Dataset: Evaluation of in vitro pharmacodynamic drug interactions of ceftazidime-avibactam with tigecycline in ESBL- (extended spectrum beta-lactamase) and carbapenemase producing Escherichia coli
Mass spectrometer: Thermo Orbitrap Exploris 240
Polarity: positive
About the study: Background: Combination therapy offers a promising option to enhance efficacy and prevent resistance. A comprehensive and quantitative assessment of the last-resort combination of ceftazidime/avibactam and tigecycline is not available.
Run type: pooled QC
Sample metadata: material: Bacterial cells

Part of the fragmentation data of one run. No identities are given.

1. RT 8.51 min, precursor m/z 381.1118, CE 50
mass = [62.9817, 163.1578, 268.1636, 295.0663, 313.0756, 313.1250];
abundance = [26, 9, 20, 15, 47, 100];

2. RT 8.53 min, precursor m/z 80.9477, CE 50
mass = [54.0339, 65.0523, 80.9477];
abundance = [31, 13, 100];

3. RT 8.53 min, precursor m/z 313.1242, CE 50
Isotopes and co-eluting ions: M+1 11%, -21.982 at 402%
mass = [55.0774, 62.9815, 72.0116, 91.1203, 165.0991, 176.0656, 199.0574, 232.0804, 265.0383, 313.1252];
abundance = [8, 54, 8, 8, 14, 10, 16, 14, 8, 100];

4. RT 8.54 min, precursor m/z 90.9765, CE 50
mass = [41.9054, 41.9703, 42.0249, 47.0679, 48.9105, 53.0568, 53.9148, 53.9988, 59.9106, 65.0544, 66.0658, 67.9998, 77.9586, 80.9972, 81.0788, 82.1026, 84.0276, 90.9771];
abundance = [71, 80, 94, 91, 88, 86, 100, 79, 69, 88, 72, 87, 98, 88, 88, 76, 98, 85];

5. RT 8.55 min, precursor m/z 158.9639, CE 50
mass = [41.2636, 56.0260, 64.1263, 90.9766, 116.4551, 120.3803, 135.5294];
abundance = [48, 43, 45, 100, 46, 50, 46];

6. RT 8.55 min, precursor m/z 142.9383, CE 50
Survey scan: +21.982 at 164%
mass = [48.9071, 72.0807, 86.0965, 98.0964, 112.1182, 131.8513, 133.1265];
abundance = [59, 100, 97, 91, 59, 62, 60];

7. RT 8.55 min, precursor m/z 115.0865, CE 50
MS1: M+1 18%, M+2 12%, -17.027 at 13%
mass = [70.0650, 115.0865];
abundance = [100, 8];

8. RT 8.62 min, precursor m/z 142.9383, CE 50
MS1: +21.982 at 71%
mass = [44.0494, 70.0652, 72.0807, 86.0967];
abundance = [100, 90, 76, 58];

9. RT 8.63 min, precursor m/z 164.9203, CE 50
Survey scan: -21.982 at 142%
mass = [91.0543, 95.0491, 119.0490, 123.0440, 164.9210];
abundance = [28, 74, 64, 100, 19];

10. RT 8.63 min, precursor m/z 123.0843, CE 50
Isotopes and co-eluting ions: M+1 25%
mass = [57.0528, 58.0368, 76.0940, 95.0491, 105.0739, 108.8924, 123.0843];
abundance = [60, 37, 100, 74, 37, 35, 52];

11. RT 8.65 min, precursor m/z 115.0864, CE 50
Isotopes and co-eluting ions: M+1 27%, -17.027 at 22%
mass = [70.0650, 115.0863];
abundance = [100, 8];

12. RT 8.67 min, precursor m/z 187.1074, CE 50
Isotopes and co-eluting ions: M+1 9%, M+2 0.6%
mass = [70.0650];
abundance = [100];

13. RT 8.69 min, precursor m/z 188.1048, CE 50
mass = [70.0650, 71.0683];
abundance = [100, 87];

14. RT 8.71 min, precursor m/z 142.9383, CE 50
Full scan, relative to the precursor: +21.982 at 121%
mass = [42.3709, 67.4857, 70.0652, 72.0807, 86.0965, 103.6159];
abundance = [27, 26, 46, 51, 100, 31];

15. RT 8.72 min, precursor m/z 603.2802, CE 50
mass = [70.0651, 72.0102, 84.8765, 210.0938, 257.2242, 333.1525, 436.1822, 470.1591, 533.2349, 572.3082];
abundance = [84, 23, 22, 27, 24, 44, 29, 26, 100, 27];

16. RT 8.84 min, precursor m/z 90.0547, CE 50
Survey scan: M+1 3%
mass = [44.0494, 90.0549];
abundance = [100, 6];

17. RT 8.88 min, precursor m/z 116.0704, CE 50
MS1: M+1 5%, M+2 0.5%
mass = [70.0650, 116.0704];
abundance = [100, 24];

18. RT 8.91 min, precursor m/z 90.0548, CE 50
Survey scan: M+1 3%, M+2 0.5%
mass = [44.0494, 90.0549];
abundance = [100, 6];

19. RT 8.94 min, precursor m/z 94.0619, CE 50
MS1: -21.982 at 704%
mass = [47.0532, 94.0653];
abundance = [100, 4];

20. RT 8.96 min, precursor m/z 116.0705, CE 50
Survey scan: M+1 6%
mass = [70.0650, 116.0705];
abundance = [100, 20];

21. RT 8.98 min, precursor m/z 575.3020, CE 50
mass = [70.0651, 71.5046, 228.4235, 279.1022];
abundance = [44, 19, 100, 23];

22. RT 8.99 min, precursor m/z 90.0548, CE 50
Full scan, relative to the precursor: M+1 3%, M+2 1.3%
mass = [44.0494, 90.0548];
abundance = [100, 5];

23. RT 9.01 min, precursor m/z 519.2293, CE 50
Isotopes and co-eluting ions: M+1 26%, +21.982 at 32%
mass = [86.0965, 98.9884, 184.8196, 232.2310];
abundance = [100, 42, 42, 60];

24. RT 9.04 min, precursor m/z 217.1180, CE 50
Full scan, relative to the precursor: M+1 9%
mass = [70.0650];
abundance = [100];

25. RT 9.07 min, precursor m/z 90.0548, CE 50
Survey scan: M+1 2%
mass = [44.0494];
abundance = [100];

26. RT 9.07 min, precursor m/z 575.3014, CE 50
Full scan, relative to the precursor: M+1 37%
mass = [70.0651, 86.0966, 187.1073, 306.1446];
abundance = [100, 22, 38, 18];

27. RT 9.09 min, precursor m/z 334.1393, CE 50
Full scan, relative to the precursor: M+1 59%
mass = [58.0650, 70.0650, 146.0599, 158.0601, 237.0872];
abundance = [4, 100, 64, 10, 11];

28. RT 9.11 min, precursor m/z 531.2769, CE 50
mass = [70.0650, 187.1069, 205.2046, 229.8981, 240.0915, 507.3305];
abundance = [100, 16, 13, 15, 15, 18];

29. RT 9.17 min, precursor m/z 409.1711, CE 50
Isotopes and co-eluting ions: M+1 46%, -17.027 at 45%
mass = [70.0652, 75.0097, 110.0714, 213.1262, 224.1030, 268.0922, 337.2449, 409.1739];
abundance = [35, 30, 100, 29, 76, 37, 31, 98];

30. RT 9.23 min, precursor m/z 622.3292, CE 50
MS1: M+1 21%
mass = [70.0651, 79.9870, 105.0287, 492.2829];
abundance = [100, 48, 44, 53];
